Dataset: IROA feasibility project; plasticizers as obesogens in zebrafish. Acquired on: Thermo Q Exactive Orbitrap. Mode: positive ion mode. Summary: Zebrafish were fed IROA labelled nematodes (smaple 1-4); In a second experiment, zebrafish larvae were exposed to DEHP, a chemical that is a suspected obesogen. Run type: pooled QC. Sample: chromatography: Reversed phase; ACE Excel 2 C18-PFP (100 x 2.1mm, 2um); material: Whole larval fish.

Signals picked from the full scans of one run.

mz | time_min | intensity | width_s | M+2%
262.988 | 9.08 | 5.1e4 | 2 | -
138.514 | 9.08 | 4.6e4 | 3 | -
99.014 | 9.10 | 8.4e4 | 10 | -
77.998 | 9.11 | 4.5e4 | 8 | -
89.507 | 9.12 | 2.0e5 | 4 | -
363.236 | 9.12 | 4.5e4 | 2 | -
89.507 | 9.16 | 1.9e5 | 4 | -
73.532 | 9.16 | 6.4e4 | 3 | -
90.507 | 9.16 | 6.4e4 | 8 | -
82.022 | 9.16 | 1.8e5 | 7 | -
83.517 | 9.16 | 7.0e4 | 4 | -
91.524 | 9.17 | 1.1e5 | 131 | -
90.505 | 9.17 | 8.7e4 | 7 | -
441.244 | 9.17 | 3.4e4 | 6 | -
102.509 | 9.18 | 3.8e4 | 14 | -
83.038 | 9.19 | 5.0e4 | 1 | -
223.130 | 9.19 | 3.6e4 | 6 | -
269.135 | 9.19 | 6.7e4 | 12 | -
177.127 | 9.20 | 1.8e5 | 3 | -
277.054 | 9.20 | 1.4e5 | 2 | 9
199.130 | 9.22 | 8.3e4 | 3 | -
177.148 | 9.22 | 6.2e4 | 3 | -
82.022 | 9.22 | 1.7e5 | 4 | -
277.141 | 9.23 | 7.4e4 | 3 | -
83.536 | 9.23 | 6.9e4 | 33 | -
209.117 | 9.23 | 3.4e4 | 3 | -
219.138 | 9.23 | 6.9e4 | 3 | -
143.552 | 9.24 | 1.5e5 | 2 | -
143.106 | 9.24 | 6.0e4 | 6 | -
251.185 | 9.24 | 5.0e4 | 2 | -
268.085 | 9.24 | 4.3e4 | 2 | -
134.546 | 9.24 | 3.7e4 | 2 | -
211.094 | 9.24 | 3.6e4 | 3 | -
175.573 | 9.24 | 3.6e4 | 2 | -
153.091 | 9.24 | 3.5e4 | 5 | -
125.096 | 9.24 | 1.6e5 | 2 | -
102.006 | 9.24 | 9.1e4 | 8 | -
94.521 | 9.24 | 4.4e4 | 174 | -
268.211 | 9.24 | 4.0e4 | 2 | -
73.532 | 9.25 | 6.7e4 | 2 | -
91.528 | 9.25 | 3.3e4 | 32 | -
89.507 | 9.26 | 1.8e5 | 2 | -
82.022 | 9.26 | 1.8e5 | 5 | -
109.022 | 9.27 | 1.1e5 | 46 | -
83.517 | 9.27 | 7.1e4 | 6 | -
73.532 | 9.27 | 6.9e4 | 12 | -
90.506 | 9.27 | 6.8e4 | 5 | -
90.548 | 9.27 | 8.6e4 | 17 | -
99.055 | 9.27 | 1.0e5 | 159 | -
90.550 | 9.28 | 7.7e4 | 5 | -
89.507 | 9.29 | 1.9e5 | 9 | -
186.019 | 9.29 | 7.2e4 | 141 | -
109.101 | 9.31 | 4.2e4 | 5 | -
102.061 | 9.31 | 9.7e4 | 33 | -
83.517 | 9.31 | 7.5e4 | 2 | -
77.998 | 9.31 | 4.2e4 | 15 | -
99.014 | 9.32 | 7.6e4 | 26 | -
111.522 | 9.34 | 7.3e4 | 179 | -
90.550 | 9.35 | 4.7e4 | 2 | -
155.047 | 9.35 | 3.3e4 | 2 | -
205.059 | 9.35 | 5.9e4 | 2 | -
171.005 | 9.35 | 4.3e4 | 193 | -
255.943 | 9.36 | 4.4e4 | 134 | -
135.554 | 9.36 | 4.7e4 | 3 | -
222.170 | 9.37 | 1.2e5 | 3 | -
156.067 | 9.37 | 1.1e5 | 3 | -
73.065 | 9.37 | 2.3e5 | 4 | -
229.083 | 9.37 | 3.8e4 | 3 | -
144.559 | 9.37 | 1.1e5 | 3 | -
241.068 | 9.37 | 3.6e4 | 2 | -
201.112 | 9.39 | 7.7e4 | 4 | -
256.168 | 9.39 | 4.8e4 | 2 | -
102.062 | 9.39 | 1.1e5 | 4 | -
82.022 | 9.40 | 1.8e5 | 6 | -
251.162 | 9.42 | 2.3e5 | 2 | -
211.169 | 9.42 | 7.5e4 | 2 | -
102.059 | 9.42 | 6.8e4 | 2 | -
90.507 | 9.42 | 6.2e4 | 8 | -
89.507 | 9.43 | 1.8e5 | 2 | -
70.514 | 9.45 | 4.0e4 | 12 | -
89.507 | 9.46 | 1.8e5 | 2 | -
90.506 | 9.46 | 6.4e4 | 3 | -
367.269 | 9.47 | 7.2e4 | 4 | -
384.295 | 9.48 | 8.6e4 | 5 | -
216.159 | 9.48 | 4.2e4 | 2 | -
77.999 | 9.48 | 4.0e4 | 12 | -
155.059 | 9.48 | 3.6e4 | 8 | -
345.227 | 9.48 | 1.0e5 | 2 | -
389.251 | 9.48 | 7.1e4 | 5 | -
212.604 | 9.48 | 4.0e4 | 4 | -
242.117 | 9.49 | 4.2e4 | 2 | -
102.063 | 9.49 | 8.5e4 | 6 | -
141.071 | 9.49 | 5.2e4 | 141 | -
239.125 | 9.49 | 6.7e4 | 5 | -
90.506 | 9.49 | 6.2e4 | 4 | -
89.507 | 9.50 | 1.8e5 | 3 | -
139.018 | 9.50 | 1.6e5 | 207 | -
83.517 | 9.50 | 7.9e4 | 10 | -
73.532 | 9.50 | 6.7e4 | 3 | -
102.006 | 9.50 | 9.7e4 | 12 | -
97.534 | 9.50 | 4.7e4 | 128 | -
184.115 | 9.51 | 8.9e4 | 4 | -
327.217 | 9.52 | 6.0e4 | 3 | -
141.091 | 9.53 | 8.3e4 | 8 | -
83.517 | 9.53 | 8.0e4 | 2 | -
82.022 | 9.53 | 1.8e5 | 9 | -
73.532 | 9.54 | 6.1e4 | 3 | -
214.122 | 9.55 | 4.4e4 | 4 | -
89.507 | 9.57 | 1.8e5 | 3 | -
99.014 | 9.58 | 6.7e4 | 2 | -
89.507 | 9.59 | 1.8e5 | 5 | -
90.507 | 9.59 | 6.4e4 | 4 | -
130.159 | 9.59 | 5.0e4 | 3 | -
185.023 | 9.60 | 2.2e5 | 217 | -
108.536 | 9.60 | 5.5e4 | 1 | -
240.193 | 9.61 | 9.6e4 | 2 | -
73.532 | 9.61 | 6.0e4 | 1 | -
83.038 | 9.61 | 4.8e4 | 2 | -
174.185 | 9.61 | 1.2e5 | 2 | -
102.060 | 9.63 | 1.0e5 | 28 | -
90.548 | 9.63 | 8.3e4 | 22 | -
82.022 | 9.63 | 1.9e5 | 2 | -
123.080 | 9.63 | 4.2e4 | 11 | -
205.083 | 9.63 | 3.6e4 | 4 | -
184.123 | 9.64 | 5.3e4 | 55 | -
111.519 | 9.64 | 3.6e4 | 8 | -
90.504 | 9.65 | 8.0e4 | 10 | -
99.014 | 9.65 | 6.6e4 | 14 | -
73.532 | 9.66 | 7.0e4 | 10 | -
345.226 | 9.66 | 5.5e4 | 2 | -
82.022 | 9.66 | 1.8e5 | 3 | -
74.096 | 9.66 | 6.0e4 | 34 | -
161.096 | 9.66 | 9.6e4 | 3 | -
83.037 | 9.66 | 6.6e4 | 5 | -
83.517 | 9.67 | 7.1e4 | 3 | -
135.554 | 9.68 | 5.2e4 | 13 | -
70.514 | 9.69 | 4.3e4 | 16 | -
82.022 | 9.70 | 1.8e5 | 2 | -
143.106 | 9.70 | 6.2e4 | 5 | -
155.106 | 9.70 | 1.1e5 | 20 | -
151.133 | 9.70 | 5.2e4 | 2 | -
82.019 | 9.70 | 4.1e4 | 14 | -
214.122 | 9.71 | 5.9e4 | 4 | -
125.096 | 9.71 | 4.9e4 | 11 | -
295.151 | 9.71 | 3.3e4 | 3 | -
89.507 | 9.71 | 1.8e5 | 2 | -
102.007 | 9.71 | 9.8e4 | 5 | -
250.200 | 9.72 | 3.8e4 | 3 | -
233.175 | 9.72 | 1.9e5 | 4 | -
255.156 | 9.72 | 1.4e5 | 4 | -
147.062 | 9.72 | 1.3e5 | 17 | -
134.045 | 9.72 | 8.6e4 | 2 | -
83.517 | 9.72 | 7.1e4 | 3 | -
268.152 | 9.72 | 4.4e4 | 2 | -
190.107 | 9.72 | 3.7e4 | 2 | -
176.107 | 9.73 | 6.1e4 | 3 | -
246.169 | 9.73 | 5.9e4 | 2 | -
109.101 | 9.76 | 8.0e4 | 18 | -
82.022 | 9.76 | 2.0e5 | 5 | -
89.507 | 9.76 | 1.6e5 | 2 | -
83.536 | 9.77 | 6.3e4 | 14 | -
211.096 | 9.78 | 7.2e4 | 2 | -
251.162 | 9.78 | 3.3e4 | 3 | -
149.059 | 9.78 | 7.6e4 | 3 | -
90.550 | 9.78 | 7.2e4 | 8 | -
102.509 | 9.79 | 3.7e4 | 9 | -
90.504 | 9.79 | 7.9e4 | 26 | -
83.517 | 9.80 | 5.9e4 | 1 | -
89.507 | 9.80 | 1.8e5 | 3 | -
73.532 | 9.81 | 6.5e4 | 2 | -
197.117 | 9.81 | 4.4e4 | 3 | -
102.008 | 9.83 | 8.7e4 | 4 | -
83.517 | 9.83 | 7.7e4 | 3 | -
89.507 | 9.83 | 1.8e5 | 2 | -
102.062 | 9.84 | 8.5e4 | 4 | -
102.006 | 9.84 | 9.8e4 | 4 | -
173.117 | 9.85 | 7.9e4 | 5 | -
73.532 | 9.85 | 7.1e4 | 3 | -
109.022 | 9.86 | 9.9e4 | 32 | -
83.517 | 9.86 | 6.9e4 | 1 | -
89.507 | 9.87 | 1.7e5 | 3 | -
162.067 | 9.87 | 8.4e4 | 2 | -
139.111 | 9.87 | 3.5e4 | 3 | -
203.127 | 9.87 | 1.1e5 | 2 | -
77.999 | 9.89 | 3.6e4 | 43 | -
171.138 | 9.90 | 7.1e4 | 2 | -
153.127 | 9.90 | 5.5e4 | 2 | -
82.022 | 9.91 | 1.9e5 | 8 | -
89.507 | 9.91 | 1.7e5 | 1 | -
73.532 | 9.91 | 6.5e4 | 5 | -
110.522 | 9.91 | 1.4e5 | 259 | -
83.536 | 9.91 | 6.9e4 | 2 | -
99.014 | 9.91 | 6.6e4 | 7 | -
202.216 | 9.92 | 5.5e4 | 2 | -
83.037 | 9.92 | 5.3e4 | 5 | -
83.517 | 9.92 | 6.3e4 | 2 | -
131.533 | 9.93 | 6.8e4 | 2 | -
90.507 | 9.93 | 6.7e4 | 20 | -
425.311 | 9.93 | 4.6e4 | 5 | -
442.336 | 9.93 | 1.2e5 | 5 | -
152.947 | 9.93 | 6.2e4 | 140 | -
82.022 | 9.94 | 1.9e5 | 2 | -
141.127 | 9.94 | 3.5e4 | 7 | -
89.507 | 9.95 | 1.7e5 | 2 | -
102.007 | 9.95 | 9.8e4 | 13 | -
447.293 | 9.95 | 4.5e4 | 5 | -
327.217 | 9.95 | 6.4e4 | 3 | -
143.064 | 9.95 | 5.0e4 | 3 | -
70.514 | 9.95 | 3.9e4 | 15 | -
255.121 | 9.95 | 3.5e4 | 3 | -
263.161 | 9.96 | 1.8e5 | 4 | -
223.169 | 9.97 | 2.5e5 | 3 | -
205.158 | 9.97 | 7.9e4 | 3 | -
82.022 | 9.98 | 1.9e5 | 5 | -
112.018 | 9.99 | 3.2e5 | 372 | -
102.532 | 9.99 | 2.1e5 | 257 | -
73.532 | 9.99 | 6.8e4 | 3 | -
83.517 | 9.99 | 6.8e4 | 1 | -
152.016 | 9.99 | 6.7e4 | 6 | -
99.014 | 9.99 | 5.8e4 | 2 | -
191.104 | 10.00 | 2.2e5 | 24 | -
222.147 | 10.00 | 4.3e4 | 11 | -
90.507 | 10.01 | 6.0e4 | 6 | -
200.164 | 10.01 | 3.5e4 | 12 | -
89.507 | 10.02 | 1.7e5 | 6 | -
83.517 | 10.02 | 6.9e4 | 2 | -
169.122 | 10.04 | 1.4e5 | 25 | -
82.022 | 10.05 | 1.8e5 | 2 | -
151.112 | 10.05 | 1.3e5 | 23 | -
155.106 | 10.05 | 1.2e5 | 4 | -
230.174 | 10.05 | 5.1e4 | 2 | -
157.122 | 10.05 | 3.3e4 | 5 | -
209.115 | 10.05 | 5.5e4 | 21 | -
187.133 | 10.06 | 3.9e4 | 3 | -
88.023 | 10.06 | 1.9e5 | 4 | -
119.086 | 10.06 | 5.4e4 | 8 | -
162.076 | 10.07 | 2.3e5 | 2 | -
73.532 | 10.07 | 6.9e4 | 4 | -
83.517 | 10.07 | 6.5e4 | 2 | -
133.101 | 10.07 | 5.3e4 | 22 | -
195.160 | 10.07 | 4.4e4 | 2 | -
186.149 | 10.07 | 3.7e4 | 24 | -
263.161 | 10.08 | 1.8e5 | 3 | -
223.169 | 10.08 | 1.5e5 | 3 | -
216.195 | 10.08 | 5.0e4 | 2 | -
349.257 | 10.08 | 4.8e4 | 2 | -
353.221 | 10.08 | 3.5e4 | 3 | -
102.007 | 10.08 | 1.0e5 | 10 | -
103.037 | 10.08 | 7.0e4 | 188 | -
238.178 | 10.08 | 5.1e4 | 2 | -
158.190 | 10.08 | 4.5e4 | 3 | -
93.024 | 10.08 | 3.3e4 | 50 | -
82.022 | 10.09 | 1.9e5 | 3 | -
82.019 | 10.09 | 3.5e4 | 2 | -
237.109 | 10.10 | 3.6e4 | 3 | -
377.185 | 10.12 | 2.0e5 | 2 | -
82.022 | 10.13 | 1.8e5 | 3 | -
89.507 | 10.13 | 1.7e5 | 8 | -
83.517 | 10.13 | 6.7e4 | 2 | -
225.111 | 10.13 | 5.9e4 | 3 | -
90.506 | 10.14 | 6.2e4 | 8 | -
99.014 | 10.14 | 6.8e4 | 16 | -
162.076 | 10.15 | 1.8e5 | 2 | -
83.037 | 10.15 | 4.9e4 | 22 | -
73.532 | 10.15 | 7.0e4 | 2 | -
82.022 | 10.16 | 1.8e5 | 2 | -
83.517 | 10.16 | 7.0e4 | 2 | -
88.023 | 10.17 | 1.8e5 | 6 | -
83.536 | 10.18 | 6.3e4 | 71 | -
213.146 | 10.19 | 3.1e5 | 2 | -
191.164 | 10.19 | 2.3e5 | 2 | -
73.532 | 10.19 | 6.9e4 | 2 | -
89.507 | 10.20 | 1.6e5 | 2 | -
83.517 | 10.20 | 6.9e4 | 2 | -
90.507 | 10.20 | 6.7e4 | 6 | -
94.546 | 10.20 | 9.2e4 | 220 | -
82.022 | 10.21 | 1.8e5 | 3 | -
141.127 | 10.21 | 3.5e4 | 3 | -
88.023 | 10.21 | 1.5e5 | 1 | -
361.190 | 10.21 | 3.5e4 | 2 | -
89.507 | 10.23 | 1.6e5 | 1 | -
90.550 | 10.23 | 6.5e4 | 2 | -
89.507 | 10.25 | 1.4e5 | 1 | -
102.007 | 10.25 | 9.4e4 | 2 | -
155.106 | 10.25 | 7.2e4 | 5 | -
173.117 | 10.25 | 4.0e4 | 3 | -
349.257 | 10.25 | 5.1e4 | 2 | -
83.517 | 10.25 | 7.1e4 | 2 | -
73.532 | 10.26 | 6.6e4 | 6 | -
102.061 | 10.27 | 1.0e5 | 12 | -
90.507 | 10.28 | 6.6e4 | 2 | -
88.023 | 10.29 | 1.7e5 | 2 | -
90.528 | 10.30 | 9.0e4 | 3 | -
103.532 | 10.31 | 3.3e4 | 36 | -
83.517 | 10.32 | 7.3e4 | 3 | -
119.086 | 10.32 | 6.9e4 | 6 | -
165.091 | 10.33 | 4.9e4 | 5 | -
90.507 | 10.33 | 7.1e4 | 17 | -
147.080 | 10.34 | 4.0e4 | 5 | -
103.031 | 10.35 | 1.3e5 | 208 | -
111.537 | 10.35 | 1.0e5 | 195 | -
73.532 | 10.35 | 6.3e4 | 5 | -
82.022 | 10.35 | 1.9e5 | 9 | -
500.379 | 10.35 | 1.1e5 | 5 | -
83.517 | 10.35 | 6.4e4 | 2 | -
213.160 | 10.35 | 3.6e4 | 5 | -
89.507 | 10.36 | 1.7e5 | 7 | -
171.138 | 10.36 | 3.4e4 | 5 | -
237.147 | 10.36 | 4.3e4 | 3 | -
227.128 | 10.36 | 4.7e4 | 2 | -
483.351 | 10.36 | 3.9e4 | 5 | -
311.146 | 10.36 | 3.2e4 | 3 | -
99.014 | 10.37 | 5.6e4 | 10 | -
505.334 | 10.37 | 3.3e4 | 5 | -
88.023 | 10.38 | 1.6e5 | 5 | -
89.507 | 10.39 | 1.6e5 | 2 | -
427.265 | 10.40 | 1.1e5 | 2 | -
387.274 | 10.40 | 9.0e4 | 2 | -
90.504 | 10.40 | 6.8e4 | 13 | -
113.017 | 10.40 | 5.6e4 | 142 | -
95.044 | 10.41 | 1.1e5 | 232 | -
308.243 | 10.41 | 7.5e4 | 5 | -
291.216 | 10.41 | 1.4e5 | 4 | -
313.198 | 10.41 | 1.1e5 | 5 | -
109.022 | 10.41 | 1.0e5 | 15 | -
130.492 | 10.41 | 3.3e4 | 4 | -
73.532 | 10.42 | 6.5e4 | 1 | -
88.023 | 10.42 | 1.6e5 | 3 | -
230.139 | 10.43 | 3.3e4 | 7 | -
82.022 | 10.44 | 1.9e5 | 3 | -
73.532 | 10.44 | 6.0e4 | 2 | -
157.122 | 10.44 | 4.0e4 | 7 | -
83.038 | 10.44 | 4.0e4 | 1 | -
83.517 | 10.44 | 6.2e4 | 2 | -
106.029 | 10.44 | 5.7e4 | 190 | -
217.143 | 10.45 | 8.1e4 | 2 | -
99.014 | 10.45 | 5.4e4 | 5 | -
199.133 | 10.45 | 4.8e4 | 2 | -
169.075 | 10.46 | 4.0e4 | 2 | -
237.109 | 10.46 | 4.2e4 | 3 | -
181.122 | 10.47 | 4.3e4 | 4 | -
123.080 | 10.48 | 7.7e4 | 4 | -
299.109 | 10.48 | 3.6e4 | 3 | -
88.023 | 10.48 | 1.7e5 | 4 | -
83.037 | 10.48 | 4.2e4 | 7 | -
405.284 | 10.49 | 1.8e5 | 2 | -
387.274 | 10.49 | 1.0e5 | 5 | -
422.311 | 10.49 | 3.8e4 | 2 | -
242.632 | 10.49 | 7.9e4 | 2 | -
222.119 | 10.49 | 7.3e4 | 2 | -
544.346 | 10.49 | 4.3e4 | 2 | -
70.514 | 10.50 | 3.8e4 | 54 | -
155.106 | 10.51 | 2.1e5 | 3 | -
173.117 | 10.51 | 4.8e4 | 3 | -
104.532 | 10.52 | 5.1e4 | 131 | -
147.062 | 10.52 | 4.7e4 | 3 | -
82.022 | 10.52 | 1.8e5 | 5 | -
89.507 | 10.52 | 1.6e5 | 3 | -
88.023 | 10.52 | 1.6e5 | 2 | -
99.014 | 10.53 | 5.1e4 | 1 | -
311.146 | 10.54 | 5.1e4 | 2 | -
89.507 | 10.56 | 1.5e5 | 2 | -
82.022 | 10.56 | 1.8e5 | 2 | -
193.973 | 10.56 | 5.7e4 | 140 | -
119.086 | 10.56 | 7.2e4 | 5 | -
73.532 | 10.56 | 6.8e4 | 6 | -
102.007 | 10.57 | 9.9e4 | 16 | -
89.507 | 10.58 | 1.6e5 | 4 | -
226.180 | 10.58 | 1.7e5 | 2 | -
266.172 | 10.58 | 8.8e4 | 2 | -
109.042 | 10.58 | 6.1e4 | 135 | -
83.517 | 10.59 | 6.6e4 | 5 | -
121.065 | 10.59 | 4.9e4 | 18 | -
387.274 | 10.61 | 1.7e5 | 2 | -
405.284 | 10.61 | 1.1e5 | 2 | -
242.632 | 10.61 | 5.9e4 | 2 | -
90.506 | 10.61 | 5.5e4 | 4 | -
422.311 | 10.61 | 6.3e4 | 2 | -
195.137 | 10.61 | 3.4e4 | 5 | -
82.022 | 10.61 | 1.8e5 | 6 | -
73.532 | 10.61 | 6.6e4 | 4 | -
222.118 | 10.61 | 6.5e4 | 2 | -
139.111 | 10.61 | 5.0e4 | 9 | -
235.130 | 10.62 | 6.0e4 | 4 | -
83.517 | 10.62 | 5.7e4 | 1 | -
88.023 | 10.62 | 1.4e5 | 2 | -
213.148 | 10.62 | 4.9e4 | 4 | -
230.174 | 10.62 | 4.5e4 | 3 | -
83.517 | 10.64 | 7.3e4 | 2 | -
88.023 | 10.64 | 1.4e5 | 1 | -
249.145 | 10.64 | 4.6e4 | 3 | -
209.153 | 10.65 | 9.5e4 | 2 | -
153.091 | 10.65 | 4.1e4 | 4 | -
88.023 | 10.66 | 1.6e5 | 2 | -
83.517 | 10.67 | 6.0e4 | 1 | -
90.503 | 10.67 | 6.6e4 | 7 | -
99.014 | 10.67 | 5.3e4 | 14 | -
155.143 | 10.67 | 5.0e4 | 14 | -
90.550 | 10.67 | 4.6e4 | 2 | -
102.063 | 10.68 | 6.7e4 | 2 | -
